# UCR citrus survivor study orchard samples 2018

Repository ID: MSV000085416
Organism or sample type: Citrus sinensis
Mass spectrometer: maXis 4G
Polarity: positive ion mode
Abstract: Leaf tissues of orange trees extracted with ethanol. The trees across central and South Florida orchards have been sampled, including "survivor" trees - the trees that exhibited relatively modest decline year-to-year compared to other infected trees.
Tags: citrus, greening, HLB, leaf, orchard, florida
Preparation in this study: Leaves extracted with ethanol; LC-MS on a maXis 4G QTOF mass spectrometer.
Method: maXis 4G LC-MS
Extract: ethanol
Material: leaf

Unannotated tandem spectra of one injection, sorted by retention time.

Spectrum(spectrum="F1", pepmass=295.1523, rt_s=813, productMz=[131.0483, 165.0500, 177.0887, 181.0833, 195.0993, 207.0949, 213.0527, 223.0895, 235.0863, 235.1344, 237.1086, 238.1124, 249.1429, 270.0861, 293.1371, 293.1743, 293.2100, 295.1548], intensity=[14, 7, 7, 10, 15, 14, 8, 12, 11, 15, 12, 15, 6, 12, 25, 13, 7, 100])

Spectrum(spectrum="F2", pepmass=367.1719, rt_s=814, productMz=[80.9475, 91.0794, 121.0608, 123.0415, 137.0574, 183.0677, 193.0825, 223.1003, 237.1091, 258.9879, 279.1523, 293.1405, 295.1744, 309.1642, 365.1130, 365.1653, 365.1958, 365.2321], intensity=[35, 19, 25, 42, 100, 34, 34, 19, 49, 19, 22, 40, 23, 20, 22, 74, 86, 34])

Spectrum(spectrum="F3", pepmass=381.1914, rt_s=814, productMz=[123.0410, 137.0573, 138.0692, 209.0780, 213.0515, 223.0945, 255.2203, 257.0818, 265.1041, 275.1569, 313.1475, 314.1471, 319.9567, 325.1404, 342.9626, 379.1743, 379.2160, 381.1912], intensity=[18, 29, 12, 19, 11, 17, 12, 32, 17, 11, 92, 23, 12, 23, 11, 11, 11, 100])

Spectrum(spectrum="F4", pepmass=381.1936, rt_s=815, productMz=[121.0614, 125.0626, 137.0551, 164.0775, 179.1025, 183.0849, 193.0831, 197.0780, 267.1165, 291.1563, 295.1476, 313.1449, 314.1432, 323.1451, 379.1735, 379.2151, 379.2576, 381.1934], intensity=[11, 10, 8, 13, 16, 9, 9, 9, 8, 10, 8, 100, 21, 12, 46, 28, 16, 72])

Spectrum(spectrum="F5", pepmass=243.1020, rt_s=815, productMz=[128.0639, 131.0499, 143.0476, 155.0849, 159.0441, 175.0375, 185.0545, 187.0356, 188.0420, 189.0543, 190.0567, 200.0476, 201.0564, 211.0778, 215.0719, 227.0698, 229.0905, 243.1039], intensity=[4, 29, 7, 5, 12, 5, 5, 10, 4, 49, 4, 7, 9, 10, 4, 4, 6, 100])

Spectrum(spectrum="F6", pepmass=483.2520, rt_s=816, productMz=[123.0427, 127.0733, 191.0627, 195.1015, 197.0764, 209.0759, 223.0921, 243.0992, 251.0905, 252.0727, 259.0930, 269.0813, 345.2411, 367.1787, 481.2510, 481.3164, 481.5004, 483.2531], intensity=[39, 17, 17, 20, 18, 28, 27, 22, 20, 39, 32, 18, 22, 21, 80, 30, 19, 100])

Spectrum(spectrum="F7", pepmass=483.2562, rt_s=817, productMz=[81.0322, 123.0401, 177.0862, 179.0694, 181.0813, 209.1365, 237.1093, 243.1033, 245.1113, 251.0692, 259.0963, 272.0576, 295.1556, 349.1849, 405.2267, 481.1960, 481.2598, 483.2546], intensity=[20, 22, 22, 26, 19, 20, 26, 31, 22, 47, 24, 22, 18, 18, 20, 39, 96, 100])

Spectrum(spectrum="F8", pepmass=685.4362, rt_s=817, productMz=[95.0898, 132.0554, 137.0596, 157.0886, 181.0844, 223.1023, 230.0957, 267.1164, 307.1474, 325.1248, 327.1394, 382.2570, 682.6561, 683.3301, 683.3857, 683.5477, 683.6838, 685.4326], intensity=[15, 12, 20, 13, 19, 15, 16, 18, 16, 17, 15, 15, 18, 25, 19, 39, 15, 100])

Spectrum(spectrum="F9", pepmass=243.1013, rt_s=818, productMz=[131.0479, 133.0567, 141.0720, 159.0424, 161.0595, 173.0600, 175.0378, 185.0590, 187.0393, 189.0553, 190.0550, 199.0729, 201.0519, 202.0523, 203.0663, 204.9815, 211.0798, 243.1029], intensity=[10, 5, 5, 12, 5, 17, 4, 7, 17, 72, 8, 5, 24, 6, 4, 5, 8, 100])

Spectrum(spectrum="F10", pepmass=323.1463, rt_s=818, productMz=[123.0406, 137.0554, 177.0862, 211.0799, 223.0762, 237.0939, 239.0714, 255.0645, 256.0676, 261.8898, 281.0745, 282.0825, 299.0957, 311.1286, 321.1678, 321.1997, 321.2424, 323.1458], intensity=[8, 6, 12, 5, 5, 7, 9, 5, 6, 7, 30, 12, 11, 6, 19, 11, 8, 100])

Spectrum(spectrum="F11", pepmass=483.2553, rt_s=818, productMz=[137.0570, 179.0660, 223.1019, 225.1192, 235.1303, 237.1109, 243.1037, 252.0684, 252.1415, 259.0956, 295.1469, 312.1231, 345.2429, 351.1768, 481.1976, 481.2408, 481.2874, 483.2618], intensity=[26, 21, 28, 18, 20, 29, 41, 22, 28, 32, 29, 27, 18, 35, 38, 63, 29, 100])

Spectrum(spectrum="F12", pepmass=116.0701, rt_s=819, productMz=[92.9451, 116.0706], intensity=[4, 100])

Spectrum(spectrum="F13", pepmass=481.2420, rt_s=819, productMz=[111.0795, 115.9634, 123.0406, 183.0999, 230.0451, 237.1096, 251.0670, 295.1631, 296.1640, 309.1380, 309.1722, 325.1568, 337.1559, 349.1696, 479.2164, 479.2565, 479.3117, 481.2410], intensity=[11, 8, 29, 11, 9, 15, 100, 8, 9, 8, 8, 9, 10, 10, 24, 21, 10, 51])

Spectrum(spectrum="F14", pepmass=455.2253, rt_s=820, productMz=[82.9467, 95.0467, 123.0423, 124.0479, 137.0567, 177.0966, 187.0372, 197.0840, 209.0793, 229.0867, 267.1217, 267.1500, 269.1367, 313.1372, 351.1803, 453.2175, 453.2787, 453.3372], intensity=[16, 21, 22, 14, 37, 16, 20, 30, 29, 100, 35, 19, 14, 14, 14, 51, 15, 24])

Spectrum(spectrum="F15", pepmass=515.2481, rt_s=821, productMz=[83.0091, 119.0925, 123.0412, 171.1012, 181.0838, 193.0825, 201.0476, 211.0939, 239.0982, 337.8042, 383.2082, 512.5079, 513.1777, 513.2167, 513.2701, 513.3906, 513.5085, 515.2476], intensity=[26, 22, 54, 29, 36, 24, 32, 25, 24, 22, 27, 43, 25, 45, 72, 30, 41, 100])

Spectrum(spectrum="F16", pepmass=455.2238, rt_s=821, productMz=[123.0423, 137.0542, 181.0869, 189.1268, 193.0848, 200.8783, 249.1105, 261.1465, 269.1404, 325.1637, 327.1931, 337.1628, 435.1113, 452.2456, 453.2068, 453.2415, 453.3386, 455.2266], intensity=[24, 23, 25, 16, 34, 16, 23, 17, 16, 34, 16, 16, 16, 19, 39, 38, 16, 100])

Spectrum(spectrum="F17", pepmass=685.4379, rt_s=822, productMz=[123.0414, 173.1351, 187.0929, 209.0786, 243.1491, 255.1180, 255.1381, 295.1380, 341.1629, 355.1651, 381.1884, 385.1783, 399.1949, 422.9695, 637.9493, 683.3483, 683.3789, 685.4384], intensity=[22, 13, 10, 15, 11, 10, 10, 10, 12, 10, 10, 15, 11, 9, 9, 10, 11, 100])

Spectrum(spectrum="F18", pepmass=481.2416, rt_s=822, productMz=[124.0495, 137.0553, 181.0806, 189.0527, 191.0693, 193.0805, 203.1054, 217.0453, 233.1195, 237.1012, 251.0694, 277.1408, 284.1462, 349.1711, 351.1775, 479.2206, 479.2702, 481.2416], intensity=[8, 12, 11, 12, 9, 16, 10, 8, 9, 11, 100, 9, 8, 8, 8, 15, 36, 42])

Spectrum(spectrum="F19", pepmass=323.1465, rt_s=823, productMz=[155.0888, 181.0860, 191.0553, 193.0820, 194.0804, 215.0826, 233.8975, 239.0624, 241.0544, 261.8935, 266.1071, 281.0774, 282.0851, 297.1112, 299.0923, 321.1616, 321.2036, 323.1461], intensity=[3, 2, 2, 3, 2, 2, 3, 2, 2, 2, 2, 39, 7, 3, 9, 6, 4, 100])

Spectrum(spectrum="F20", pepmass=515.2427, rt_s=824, productMz=[123.0401, 137.0554, 194.0833, 207.1050, 207.1356, 210.1169, 215.0884, 223.0953, 237.1078, 249.1057, 436.9837, 444.8697, 459.2254, 489.7993, 512.4993, 513.2410, 513.3113, 513.5023], intensity=[28, 48, 37, 23, 23, 22, 25, 23, 50, 23, 22, 21, 29, 40, 29, 100, 23, 30])

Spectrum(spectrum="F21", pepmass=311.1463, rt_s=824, productMz=[123.0407, 125.0216, 137.0562, 155.0774, 181.0863, 193.0811, 205.1236, 215.0724, 224.1010, 237.1075, 249.1096, 251.1257, 269.0829, 281.2561, 295.1437, 309.1325, 309.1685, 311.1427], intensity=[64, 16, 21, 16, 82, 24, 18, 22, 15, 28, 15, 28, 26, 17, 18, 78, 37, 100])

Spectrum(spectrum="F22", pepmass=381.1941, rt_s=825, productMz=[108.0533, 169.0461, 193.0835, 205.0808, 209.0799, 224.1041, 243.0992, 253.1173, 253.1420, 254.1101, 255.1183, 307.1089, 313.0912, 313.1451, 314.1486, 321.1382, 379.1780, 381.1907], intensity=[11, 13, 14, 10, 19, 12, 12, 13, 10, 11, 10, 12, 10, 100, 26, 20, 56, 82])

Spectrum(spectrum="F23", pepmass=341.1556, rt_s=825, productMz=[114.0623, 123.0398, 148.9596, 151.1136, 153.0470, 181.0807, 209.0496, 209.0755, 212.1052, 221.1147, 251.1230, 255.1211, 302.0537, 322.3282, 339.1356, 339.2195, 339.3453, 341.1565], intensity=[12, 13, 10, 9, 14, 12, 9, 19, 9, 9, 13, 12, 10, 15, 31, 26, 11, 100])

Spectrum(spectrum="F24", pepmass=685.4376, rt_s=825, productMz=[123.0412, 124.0481, 172.8642, 197.0735, 217.1196, 224.1080, 253.1059, 255.1198, 267.0906, 292.1217, 333.2731, 336.8030, 496.3378, 682.1176, 683.3511, 683.4875, 683.5391, 685.4368], intensity=[16, 11, 9, 11, 11, 11, 10, 12, 12, 9, 9, 9, 11, 11, 13, 11, 16, 100])

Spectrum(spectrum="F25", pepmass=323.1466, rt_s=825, productMz=[163.1416, 177.0864, 181.0855, 183.0689, 193.0848, 203.0386, 207.1027, 211.0749, 227.0732, 237.1052, 267.1228, 281.0775, 282.0828, 299.0958, 321.1398, 321.1611, 321.2377, 323.1482], intensity=[4, 4, 5, 4, 5, 4, 5, 4, 5, 5, 5, 45, 5, 10, 11, 12, 9, 100])

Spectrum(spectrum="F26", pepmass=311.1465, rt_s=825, productMz=[97.0621, 118.9655, 121.0629, 123.0389, 137.0535, 165.0934, 181.0833, 183.0760, 193.0812, 195.1048, 213.0597, 237.1080, 243.0628, 253.1439, 257.0775, 258.0909, 309.1423, 311.1483], intensity=[10, 8, 14, 13, 15, 9, 11, 9, 12, 18, 16, 18, 13, 8, 8, 13, 43, 100])

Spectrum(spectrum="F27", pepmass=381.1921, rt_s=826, productMz=[123.0467, 164.0738, 165.0523, 177.0861, 181.0844, 187.0338, 197.0760, 223.0930, 229.0837, 237.1469, 253.1004, 257.0835, 313.1427, 314.1490, 323.1449, 379.1725, 379.2316, 381.1934], intensity=[17, 17, 12, 12, 15, 10, 8, 10, 11, 10, 12, 22, 62, 16, 22, 47, 13, 100])

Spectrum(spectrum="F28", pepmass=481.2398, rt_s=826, productMz=[123.0396, 137.0582, 163.0725, 177.0882, 191.0662, 201.0987, 203.0811, 237.1089, 250.1250, 251.0703, 252.0699, 253.1008, 269.0749, 293.1519, 294.1436, 321.1657, 351.1759, 479.2504], intensity=[17, 25, 14, 17, 11, 13, 12, 12, 12, 100, 13, 15, 12, 11, 14, 12, 20, 24])

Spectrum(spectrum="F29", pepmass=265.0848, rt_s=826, productMz=[82.9459, 102.0902, 113.0561, 117.9660, 129.0689, 134.0585, 135.1013, 145.0299, 149.1318, 160.0304, 161.0691, 163.1517, 173.1012, 179.0668, 193.0851, 198.0815, 249.1844, 265.0878], intensity=[17, 16, 11, 21, 10, 33, 9, 12, 11, 12, 16, 13, 15, 10, 12, 22, 12, 100])

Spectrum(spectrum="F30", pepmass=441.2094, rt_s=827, productMz=[121.0620, 123.0407, 136.0472, 177.0860, 179.0681, 181.0835, 183.0733, 209.0815, 237.1113, 251.1374, 271.1194, 295.1488, 334.1181, 361.0284, 403.1875, 438.2103, 439.2297, 441.2111], intensity=[18, 26, 10, 9, 11, 27, 11, 12, 9, 14, 12, 18, 14, 14, 9, 12, 57, 100])

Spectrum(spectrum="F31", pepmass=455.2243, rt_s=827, productMz=[103.0116, 123.0400, 125.0198, 137.0555, 193.0846, 209.0784, 229.0844, 255.1204, 267.0945, 268.8201, 271.1144, 293.1361, 393.2402, 453.1327, 453.2413, 453.2863, 453.3315, 455.2220], intensity=[33, 58, 27, 48, 29, 49, 31, 25, 25, 27, 38, 28, 28, 29, 100, 28, 30, 76])

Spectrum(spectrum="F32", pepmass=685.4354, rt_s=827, productMz=[116.0722, 123.0427, 137.0592, 181.0844, 191.1429, 219.1048, 255.1225, 267.1144, 269.1406, 308.9563, 329.1605, 335.1875, 367.1835, 579.5647, 627.5734, 682.5906, 683.3822, 685.4394], intensity=[13, 31, 27, 14, 21, 17, 22, 14, 13, 13, 18, 14, 13, 14, 18, 13, 14, 100])

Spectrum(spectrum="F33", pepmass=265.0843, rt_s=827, productMz=[113.0620, 135.0662, 154.0190, 154.9923, 156.1023, 160.0267, 179.0737, 191.0639, 194.1203, 204.1050, 207.1024, 223.0961, 228.0433, 246.1232, 248.0807, 263.1271, 263.2048, 265.0873], intensity=[5, 11, 11, 10, 8, 7, 7, 10, 9, 9, 13, 6, 6, 7, 7, 7, 9, 100])

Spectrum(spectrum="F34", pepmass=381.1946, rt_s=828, productMz=[95.0098, 123.0407, 125.0086, 137.0575, 180.0732, 181.0881, 191.0717, 197.0909, 209.0760, 237.1113, 251.1216, 271.0948, 313.1399, 314.1515, 379.1723, 379.2143, 379.2516, 379.2726], intensity=[16, 30, 19, 43, 16, 25, 26, 20, 20, 23, 19, 42, 100, 24, 74, 28, 33, 27])

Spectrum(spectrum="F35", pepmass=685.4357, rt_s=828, productMz=[80.9485, 121.1001, 123.0431, 147.0646, 166.0812, 173.1348, 195.1018, 218.9271, 221.0804, 237.1120, 269.1286, 300.3077, 312.1322, 464.3884, 537.4003, 666.4030, 683.3583, 685.4293], intensity=[11, 14, 19, 12, 14, 14, 12, 12, 12, 18, 11, 13, 14, 12, 11, 15, 16, 100])

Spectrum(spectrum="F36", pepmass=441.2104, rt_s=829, productMz=[96.0677, 123.0405, 137.0563, 157.0182, 164.0759, 187.0593, 195.0988, 197.0828, 209.0782, 237.1199, 251.1216, 253.1059, 267.1271, 295.1151, 309.1269, 439.1982, 439.2424, 441.2119], intensity=[14, 32, 23, 13, 21, 16, 17, 13, 25, 17, 17, 39, 28, 22, 14, 51, 39, 100])

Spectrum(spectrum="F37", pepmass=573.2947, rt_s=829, productMz=[81.0299, 122.0303, 125.0570, 137.0560, 209.0823, 221.0760, 243.1714, 244.1763, 251.1583, 252.0777, 261.1779, 293.1344, 345.2384, 346.2491, 570.2641, 571.2831, 571.5107, 573.2867], intensity=[16, 16, 19, 15, 17, 17, 26, 25, 16, 15, 20, 22, 100, 17, 23, 16, 25, 40])

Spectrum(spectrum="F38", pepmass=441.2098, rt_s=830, productMz=[80.9448, 98.0338, 121.0614, 123.0434, 137.0560, 177.0901, 182.1309, 197.0791, 209.0801, 211.0923, 251.1339, 253.1049, 310.1340, 325.1674, 385.1744, 439.1839, 439.2306, 441.2054], intensity=[13, 14, 23, 30, 39, 21, 14, 21, 15, 18, 49, 15, 14, 14, 14, 38, 100, 94])

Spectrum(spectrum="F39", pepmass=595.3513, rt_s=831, productMz=[123.0428, 127.0726, 147.0814, 181.0853, 237.1046, 259.0943, 292.1608, 295.1520, 307.1630, 323.1016, 369.1904, 537.3962, 538.4085, 539.3953, 592.4636, 593.2812, 593.3253, 593.4600], intensity=[11, 11, 11, 17, 12, 15, 14, 14, 12, 11, 16, 100, 46, 13, 16, 28, 20, 14])

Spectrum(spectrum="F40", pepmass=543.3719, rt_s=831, productMz=[80.0236, 123.0469, 151.0037, 194.9614, 197.0791, 197.9269, 252.1363, 284.3129, 331.1001, 467.2771, 539.3868, 540.4087, 541.1834, 541.2262, 541.2610, 541.3041, 541.4148, 543.3649], intensity=[25, 35, 28, 26, 32, 26, 29, 30, 34, 28, 35, 100, 27, 31, 29, 71, 67, 87])

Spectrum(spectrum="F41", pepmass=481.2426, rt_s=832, productMz=[123.0412, 164.0831, 165.0522, 177.0898, 237.1090, 237.1338, 251.0682, 252.0681, 269.1398, 272.0565, 288.1658, 291.1245, 295.1483, 307.1519, 325.1626, 479.2595, 479.3385, 481.2455], intensity=[33, 8, 12, 10, 18, 7, 100, 24, 9, 10, 8, 8, 11, 8, 8, 20, 9, 64])

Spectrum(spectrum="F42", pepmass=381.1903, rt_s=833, productMz=[121.0668, 163.0724, 175.0394, 179.1018, 181.0480, 193.0864, 209.0792, 221.1141, 223.0847, 257.0775, 263.1312, 313.1462, 314.1458, 323.1423, 379.1757, 379.2065, 379.2428, 381.1863], intensity=[13, 14, 14, 15, 14, 13, 26, 14, 14, 16, 15, 69, 27, 18, 17, 23, 22, 100])

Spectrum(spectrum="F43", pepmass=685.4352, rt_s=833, productMz=[137.0586, 145.1212, 168.0806, 175.0215, 179.0640, 181.0550, 211.0908, 223.0948, 237.1120, 253.1112, 279.1536, 293.1360, 316.8181, 683.3261, 683.3587, 683.5358, 683.6225, 685.4399], intensity=[9, 8, 7, 7, 8, 7, 8, 7, 7, 13, 11, 10, 10, 17, 21, 7, 9, 100])

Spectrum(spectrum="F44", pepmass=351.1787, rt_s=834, productMz=[139.0367, 160.9791, 163.0698, 175.1107, 177.0895, 181.0844, 193.0847, 221.0872, 235.1416, 263.1644, 289.1398, 291.1548, 293.1380, 333.1386, 349.1010, 349.1448, 349.2017, 351.1816], intensity=[6, 7, 7, 6, 6, 8, 7, 8, 8, 10, 6, 7, 18, 7, 14, 100, 15, 68])

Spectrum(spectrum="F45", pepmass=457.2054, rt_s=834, productMz=[123.0380, 137.0572, 139.0365, 164.0777, 165.0526, 181.0846, 209.0923, 225.1081, 229.0862, 243.0978, 255.1217, 267.1167, 269.1321, 293.1461, 325.1605, 338.2034, 455.2283, 455.2793], intensity=[47, 24, 19, 28, 19, 60, 20, 20, 69, 29, 24, 24, 37, 20, 24, 19, 100, 29])

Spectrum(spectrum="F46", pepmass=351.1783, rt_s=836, productMz=[96.0846, 123.0395, 136.0486, 151.8191, 153.0910, 179.1053, 191.0739, 193.0807, 209.0820, 237.1067, 271.0172, 293.1342, 295.1499, 305.2525, 349.1423, 349.1985, 349.2705, 351.1802], intensity=[6, 7, 5, 6, 5, 7, 5, 4, 5, 13, 4, 5, 9, 6, 100, 22, 10, 56])

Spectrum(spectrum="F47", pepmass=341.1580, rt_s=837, productMz=[99.0797, 121.0632, 136.1178, 149.0567, 172.9993, 177.0893, 209.0773, 237.1122, 251.0861, 251.1306, 263.1593, 267.1250, 322.3188, 324.1498, 339.1424, 339.1740, 339.2246, 341.1614], intensity=[14, 15, 14, 15, 13, 12, 29, 36, 13, 13, 15, 13, 16, 14, 54, 35, 22, 100])

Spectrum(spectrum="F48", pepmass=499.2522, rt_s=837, productMz=[100.9843, 121.0606, 123.0421, 128.9638, 195.1008, 211.0928, 212.2477, 237.1098, 252.1407, 259.0934, 308.1308, 309.1711, 357.1582, 367.1686, 370.1924, 497.2703, 497.4023, 499.2489], intensity=[23, 26, 57, 19, 24, 26, 19, 36, 24, 50, 18, 21, 28, 23, 22, 67, 19, 100])

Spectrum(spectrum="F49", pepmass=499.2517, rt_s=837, productMz=[137.0572, 174.0518, 179.0645, 181.0859, 183.0693, 186.8995, 193.0890, 195.1033, 197.0782, 207.1017, 219.0999, 229.0838, 237.1103, 237.1459, 238.1126, 496.3333, 497.2393, 499.2501], intensity=[14, 14, 18, 14, 17, 14, 16, 17, 20, 18, 16, 18, 13, 13, 14, 18, 100, 70])

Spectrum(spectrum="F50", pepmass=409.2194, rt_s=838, productMz=[123.0414, 133.0641, 209.0777, 221.1237, 223.0971, 237.1426, 251.1271, 255.0966, 259.1257, 277.1419, 286.0102, 295.1514, 306.1411, 349.1529, 407.1833, 407.2032, 407.2400, 409.2217], intensity=[13, 12, 19, 17, 29, 10, 11, 12, 12, 10, 12, 14, 11, 11, 36, 31, 32, 100])

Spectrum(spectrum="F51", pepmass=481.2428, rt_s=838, productMz=[123.0402, 151.0689, 164.0798, 167.0696, 169.0466, 177.0920, 181.0801, 239.0918, 251.0687, 252.0772, 253.0978, 269.0800, 295.1505, 349.2471, 477.3295, 478.2177, 479.2391, 479.3585], intensity=[15, 6, 10, 6, 9, 8, 7, 8, 100, 22, 8, 25, 13, 6, 6, 6, 20, 6])

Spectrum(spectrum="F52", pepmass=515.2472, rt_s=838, productMz=[123.0400, 138.0639, 197.0851, 229.1370, 237.1124, 239.0919, 251.1282, 255.1175, 289.2320, 318.7927, 323.1372, 383.1620, 431.1921, 439.2315, 489.8145, 513.2337, 513.2728, 515.2417], intensity=[58, 25, 32, 24, 24, 26, 35, 27, 25, 41, 32, 22, 22, 32, 29, 29, 100, 65])

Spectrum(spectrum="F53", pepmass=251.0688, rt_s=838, productMz=[74.9810, 80.9467, 90.9788, 105.0346, 115.9651, 123.0410, 163.0745, 163.1143, 195.0571, 206.1387, 210.0101, 235.1298, 236.9811, 251.0689], intensity=[6, 8, 14, 18, 7, 8, 8, 10, 11, 7, 8, 8, 9, 100])

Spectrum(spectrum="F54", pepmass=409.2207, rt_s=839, productMz=[101.0668, 105.0690, 121.0266, 123.0427, 177.0885, 179.1047, 180.0688, 181.0837, 191.0640, 195.0979, 221.1121, 222.8620, 237.1127, 281.0981, 345.2406, 347.1837, 407.2051, 409.2169], intensity=[18, 13, 37, 15, 14, 17, 17, 26, 13, 14, 27, 14, 44, 18, 21, 18, 72, 100])

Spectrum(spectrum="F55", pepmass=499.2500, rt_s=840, productMz=[101.0743, 123.0389, 137.0578, 195.0670, 197.0852, 226.9647, 237.1036, 238.1180, 255.1199, 259.0891, 351.1774, 367.1715, 395.1981, 437.2200, 496.3349, 497.1917, 497.2657, 499.2495], intensity=[20, 23, 18, 14, 16, 19, 27, 14, 19, 24, 22, 35, 15, 17, 15, 19, 100, 73])

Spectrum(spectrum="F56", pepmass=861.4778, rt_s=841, productMz=[123.0406, 237.0092, 244.0905, 270.9862, 288.9903, 302.1839, 329.0315, 349.1268, 573.3033, 583.2488, 605.1890, 605.2369, 606.2358, 857.5730, 857.6238, 859.0598, 859.4603, 861.4742], intensity=[9, 5, 5, 7, 6, 4, 15, 5, 4, 17, 5, 27, 12, 8, 7, 6, 4, 100])

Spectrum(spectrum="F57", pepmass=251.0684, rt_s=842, productMz=[123.0401, 123.0805, 125.0187, 150.0539, 193.0862, 249.1131, 251.0689], intensity=[7, 13, 9, 9, 34, 5, 100])

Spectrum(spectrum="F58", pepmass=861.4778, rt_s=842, productMz=[201.0708, 228.9779, 255.1274, 279.1223, 283.1124, 305.1753, 329.0270, 331.0276, 583.2457, 584.2534, 603.5735, 605.1205, 605.2366, 606.2448, 857.3266, 858.0875, 858.2370, 861.4786], intensity=[4, 5, 4, 4, 3, 4, 8, 3, 4, 4, 3, 3, 15, 4, 4, 3, 4, 100])

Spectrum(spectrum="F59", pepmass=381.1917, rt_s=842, productMz=[92.9464, 123.0432, 158.9693, 179.0697, 209.0937, 233.1524, 235.0707, 257.0864, 258.0790, 271.0982, 307.1553, 309.1658, 313.1439, 314.1446, 379.1165, 379.1739, 379.2826, 381.1877], intensity=[12, 16, 10, 15, 11, 12, 10, 25, 15, 17, 11, 10, 78, 14, 12, 27, 11, 100])

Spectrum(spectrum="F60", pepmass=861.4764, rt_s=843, productMz=[181.0900, 217.0385, 270.9794, 286.9794, 295.1240, 301.2097, 329.0261, 517.3978, 583.2475, 605.2363, 607.2451, 611.3353, 857.4721, 857.5728, 858.0094, 858.1141, 858.6819, 861.4772], intensity=[4, 4, 5, 5, 5, 4, 21, 4, 26, 22, 7, 4, 5, 5, 4, 6, 4, 100])

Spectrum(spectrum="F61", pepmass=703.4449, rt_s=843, productMz=[169.0398, 221.0924, 221.1616, 248.1594, 281.0461, 285.1304, 301.0103, 344.2319, 350.2065, 399.1956, 418.3564, 495.2621, 551.3289, 636.4174, 641.5160, 663.4641, 701.4014, 701.5871], intensity=[25, 26, 25, 27, 25, 24, 25, 26, 29, 33, 29, 53, 32, 39, 30, 48, 100, 30])

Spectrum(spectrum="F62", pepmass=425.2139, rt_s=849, productMz=[123.0422, 124.0489, 137.0590, 171.1118, 179.0712, 193.0790, 195.1081, 223.0946, 237.1115, 238.1077, 270.0902, 307.2208, 311.1870, 367.1733, 371.1056, 423.1985, 423.2263, 425.2144], intensity=[37, 13, 18, 13, 28, 13, 16, 42, 33, 13, 18, 16, 13, 33, 15, 47, 63, 100])

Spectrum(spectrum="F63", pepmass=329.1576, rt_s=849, productMz=[137.0557, 197.0769, 227.0651, 235.0783, 239.0731, 241.0697, 245.8783, 255.0652, 255.1219, 257.1192, 259.0966, 271.0894, 273.1062, 285.1125, 286.1186, 297.1168, 327.1617, 329.1619], intensity=[8, 9, 11, 7, 26, 8, 6, 8, 6, 10, 7, 14, 7, 17, 9, 13, 100, 24])

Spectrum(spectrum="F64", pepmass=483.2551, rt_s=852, productMz=[123.0409, 179.0717, 237.1073, 250.0840, 251.0665, 252.0680, 253.1002, 279.1183, 291.1554, 307.1221, 345.2357, 361.1671, 395.2090, 423.2268, 481.1749, 481.2390, 481.2809, 483.2570], intensity=[23, 17, 16, 14, 30, 26, 20, 17, 13, 16, 17, 15, 14, 25, 14, 88, 24, 100])

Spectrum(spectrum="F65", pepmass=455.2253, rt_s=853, productMz=[107.0162, 121.0611, 123.0442, 137.0580, 178.0864, 181.0534, 185.8900, 193.0827, 229.0837, 237.1128, 265.1448, 267.1184, 269.1357, 295.9313, 323.1657, 453.2107, 453.2508, 455.2292], intensity=[24, 29, 39, 41, 20, 24, 21, 21, 36, 33, 25, 21, 33, 21, 33, 100, 46, 87])

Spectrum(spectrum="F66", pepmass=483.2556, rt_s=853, productMz=[121.0622, 177.0882, 181.0840, 183.0671, 193.0820, 199.0557, 209.0809, 237.1181, 253.0707, 253.1105, 267.1353, 295.1528, 313.1148, 324.1817, 341.1635, 481.2414, 481.3511, 483.2569], intensity=[24, 24, 32, 18, 17, 17, 20, 18, 19, 17, 18, 19, 18, 17, 27, 95, 18, 100])

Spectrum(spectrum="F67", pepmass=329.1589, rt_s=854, productMz=[123.0352, 183.0659, 197.0821, 214.0659, 227.0689, 229.0505, 239.0702, 241.0485, 253.0928, 257.1158, 259.1010, 263.8851, 271.0970, 285.1124, 297.1152, 311.9293, 327.1609, 329.1596], intensity=[8, 7, 9, 9, 11, 9, 28, 9, 10, 7, 7, 7, 26, 18, 19, 7, 100, 55])

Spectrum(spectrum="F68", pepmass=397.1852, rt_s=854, productMz=[81.0287, 83.0104, 90.9764, 121.0284, 137.0622, 139.0764, 149.0183, 179.0685, 223.0943, 236.1132, 253.1007, 265.1011, 267.1230, 337.2031, 378.1858, 395.1740, 395.2116, 397.1895], intensity=[16, 25, 20, 21, 22, 25, 18, 24, 26, 17, 22, 20, 41, 19, 16, 39, 100, 92])

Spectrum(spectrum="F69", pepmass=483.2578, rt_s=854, productMz=[123.0439, 179.0679, 179.1015, 183.0013, 195.0995, 209.0905, 236.1805, 252.0790, 256.2821, 295.1548, 309.1337, 309.9514, 319.1230, 377.1501, 421.2306, 427.1914, 480.2510, 481.2428], intensity=[27, 13, 12, 10, 16, 12, 12, 13, 10, 16, 18, 13, 12, 10, 12, 10, 13, 100])

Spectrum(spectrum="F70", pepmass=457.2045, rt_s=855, productMz=[93.0318, 135.0842, 137.0599, 137.0947, 165.0525, 197.0750, 209.0803, 237.1069, 247.0596, 249.1186, 255.1190, 267.1221, 414.2693, 415.2656, 425.4703, 455.2004, 455.2514, 455.3213], intensity=[43, 45, 44, 39, 72, 69, 45, 57, 48, 47, 59, 45, 35, 35, 36, 58, 100, 58])

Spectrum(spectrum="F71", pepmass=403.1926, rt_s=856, productMz=[80.9479, 96.0510, 123.0430, 137.0594, 139.0650, 147.0406, 161.1428, 211.0933, 317.2073, 327.1461, 334.1143, 335.1271, 349.1971, 361.2391, 362.2369, 401.1813, 401.2717, 403.1964], intensity=[61, 28, 85, 30, 38, 38, 29, 42, 46, 29, 35, 100, 27, 39, 36, 64, 83, 99])

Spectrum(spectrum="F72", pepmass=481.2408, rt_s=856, productMz=[123.0387, 123.0822, 163.0791, 223.0967, 231.0695, 237.1111, 243.1715, 251.0687, 269.0806, 269.1371, 279.1590, 293.1364, 295.1504, 351.1649, 463.2354, 479.2346, 479.2564, 481.2358], intensity=[9, 7, 7, 12, 7, 8, 9, 100, 11, 7, 9, 13, 24, 13, 7, 14, 19, 63])

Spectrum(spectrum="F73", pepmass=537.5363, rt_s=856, productMz=[179.0627, 195.0941, 233.8143, 274.8048, 281.0775, 281.2985, 282.2791, 283.2851, 307.1221, 318.7932, 408.7934, 471.7941, 489.8056, 490.8228, 491.8145, 535.2898, 535.3591, 537.5392], intensity=[9, 9, 10, 9, 35, 29, 100, 25, 10, 10, 8, 18, 46, 15, 7, 11, 16, 91])

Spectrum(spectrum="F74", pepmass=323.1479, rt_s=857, productMz=[123.0462, 123.1597, 181.0907, 237.1121, 243.0679, 243.8824, 261.8968, 267.1216, 271.0942, 281.0403, 281.0800, 282.0837, 283.0865, 299.0874, 321.1305, 321.1694, 321.2419, 323.1497], intensity=[8, 3, 3, 4, 3, 3, 6, 4, 4, 3, 27, 10, 3, 6, 11, 7, 6, 100])
